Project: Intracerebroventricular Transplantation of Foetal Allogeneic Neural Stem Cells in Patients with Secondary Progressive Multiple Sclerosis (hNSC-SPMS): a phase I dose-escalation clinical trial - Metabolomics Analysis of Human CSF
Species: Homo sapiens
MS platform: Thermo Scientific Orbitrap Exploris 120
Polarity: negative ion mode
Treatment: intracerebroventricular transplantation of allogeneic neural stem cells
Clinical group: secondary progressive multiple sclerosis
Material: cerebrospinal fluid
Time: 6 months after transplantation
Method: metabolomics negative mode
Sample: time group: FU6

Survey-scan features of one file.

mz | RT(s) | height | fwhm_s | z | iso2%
792.5546 | 136 | 3.8e5 | 5 | - | -
511.0801 | 136 | 3.6e5 | 2 | - | -
507.0307 | 136 | 3.3e5 | 2 | - | -
897.1546 | 136 | 2.9e5 | 4 | - | -
575.0708 | 136 | 2.9e5 | 1 | - | -
469.2836 | 136 | 2.8e5 | 2 | - | -
147.9589 | 136 | 2.6e5 | 4 | - | -
134.0472 | 136 | 2.0e5 | 4 | - | -
158.9391 | 136 | 1.2e6 | 1 | - | -
485.0203 | 136 | 7.3e5 | 1 | - | -
930.1335 | 136 | 4.7e5 | 1 | - | -
166.9937 | 136 | 3.7e5 | 3 | - | -
510.3643 | 136 | 2.3e5 | 2 | - | -
129.0557 | 136 | 1.9e5 | 4 | - | -
89.0244 | 136 | 7.7e5 | 7 | - | -
225.0078 | 136 | 6.5e5 | 1 | - | -
376.0237 | 136 | 4.2e5 | 4 | - | -
302.9850 | 136 | 3.3e5 | 2 | - | -
103.0037 | 136 | 2.8e5 | 11 | - | -
125.9000 | 136 | 2.8e5 | 6 | - | -
366.2174 | 137 | 3.9e5 | 3 | - | -
136.8632 | 137 | 3.4e5 | 2 | - | -
256.2364 | 137 | 2.5e5 | 1 | - | -
426.1873 | 137 | 1.8e5 | 7 | - | -
393.0699 | 137 | 1.5e6 | 1 | - | -
226.9868 | 137 | 8.6e5 | 1 | - | -
503.0694 | 137 | 8.0e5 | 1 | - | -
345.0319 | 137 | 3.1e5 | 1 | - | -
493.1238 | 137 | 2.7e5 | 1 | - | -
253.2174 | 137 | 2.0e5 | 2 | - | -
317.0370 | 137 | 1.5e6 | 1 | - | -
523.0793 | 137 | 1.2e6 | 1 | - | -
304.9642 | 137 | 1.2e6 | 1 | - | -
479.1082 | 137 | 9.4e5 | 1 | 1 | -
507.0124 | 137 | 9.0e5 | 1 | 1 | 49
743.1392 | 137 | 8.7e5 | 2 | - | -
453.0918 | 137 | 6.7e5 | 1 | - | -
581.1039 | 137 | 6.2e5 | 1 | - | -
471.0798 | 137 | 5.4e5 | 1 | - | -
594.3792 | 137 | 1.8e5 | 1 | - | -
933.1289 | 137 | 1.5e5 | 7 | - | -
403.3064 | 137 | 1.1e5 | 3 | - | -
409.0219 | 138 | 9.4e5 | 1 | - | -
271.2279 | 138 | 8.2e5 | 2 | - | -
523.0621 | 138 | 7.5e5 | 1 | 1 | -
167.0201 | 138 | 6.6e5 | 1 | - | -
595.1018 | 138 | 5.4e5 | 2 | - | -
282.9951 | 138 | 4.9e5 | 2 | - | -
227.0219 | 138 | 4.9e5 | 1 | - | -
596.1022 | 138 | 3.6e5 | 1 | 1 | -
376.0411 | 138 | 3.6e5 | 1 | - | -
311.0630 | 138 | 3.2e5 | 1 | - | -
301.0059 | 138 | 2.7e5 | 3 | - | -
393.1047 | 138 | 2.5e5 | 3 | - | -
340.2032 | 138 | 1.7e5 | 3 | - | -
463.0952 | 138 | 1.3e6 | 1 | - | -
225.0076 | 138 | 6.8e5 | 1 | - | -
242.0385 | 138 | 6.5e5 | 1 | - | -
357.0139 | 138 | 5.6e5 | 1 | 1 | -
619.2832 | 138 | 5.5e5 | 1 | - | -
362.0794 | 138 | 4.6e5 | 1 | - | -
376.0960 | 138 | 3.4e5 | 1 | - | -
214.8593 | 138 | 1.9e5 | 11 | - | -
284.2676 | 138 | 1.2e5 | 3 | - | -
387.0972 | 138 | 1.1e6 | 2 | - | -
509.1008 | 138 | 9.9e5 | 1 | - | -
317.0722 | 138 | 9.5e5 | 1 | - | -
356.0843 | 138 | 8.1e5 | 1 | - | -
630.1612 | 138 | 7.1e5 | 1 | - | -
526.0909 | 138 | 4.5e5 | 3 | - | -
367.1253 | 138 | 3.6e5 | 1 | - | -
269.0338 | 138 | 2.1e5 | 1 | - | -
405.2859 | 138 | 1.1e5 | 4 | - | -
487.0168 | 138 | 4.4e5 | 3 | - | -
486.0195 | 138 | 3.5e5 | 2 | - | -
944.1851 | 138 | 2.1e5 | 4 | - | -
954.1229 | 138 | 1.8e5 | 2 | 1 | -
745.1178 | 138 | 1.5e5 | 2 | - | -
224.8035 | 138 | 1.0e5 | 2 | - | -
367.2131 | 139 | 1.4e6 | 1 | - | -
248.0800 | 139 | 4.5e5 | 6 | - | -
662.0560 | 139 | 2.6e5 | 1 | - | -
512.0387 | 139 | 1.8e5 | 2 | - | -
165.0193 | 139 | 1.7e5 | 6 | - | -
843.5947 | 139 | 1.2e5 | 4 | - | -
688.1443 | 139 | 1.4e6 | 2 | 1 | 43
132.8679 | 139 | 1.3e6 | 6 | - | -
729.1418 | 139 | 1.1e6 | 2 | 1 | 47
595.1195 | 139 | 1.0e6 | 3 | 1 | 30
463.0590 | 139 | 9.9e5 | 2 | 1 | 23
593.1223 | 139 | 8.5e5 | 2 | 1 | -
715.1259 | 139 | 5.9e5 | 2 | 1 | 43
534.4093 | 139 | 5.7e5 | 5 | - | -
391.0194 | 139 | 2.4e5 | 3 | - | -
403.3247 | 139 | 2.1e5 | 5 | - | -
582.1047 | 139 | 2.0e5 | 3 | - | -
746.1184 | 139 | 2.0e5 | 1 | 1 | -
865.5792 | 139 | 1.6e5 | 6 | - | -
685.1696 | 139 | 1.3e5 | 1 | - | -
656.1602 | 139 | 1.1e5 | 2 | - | -
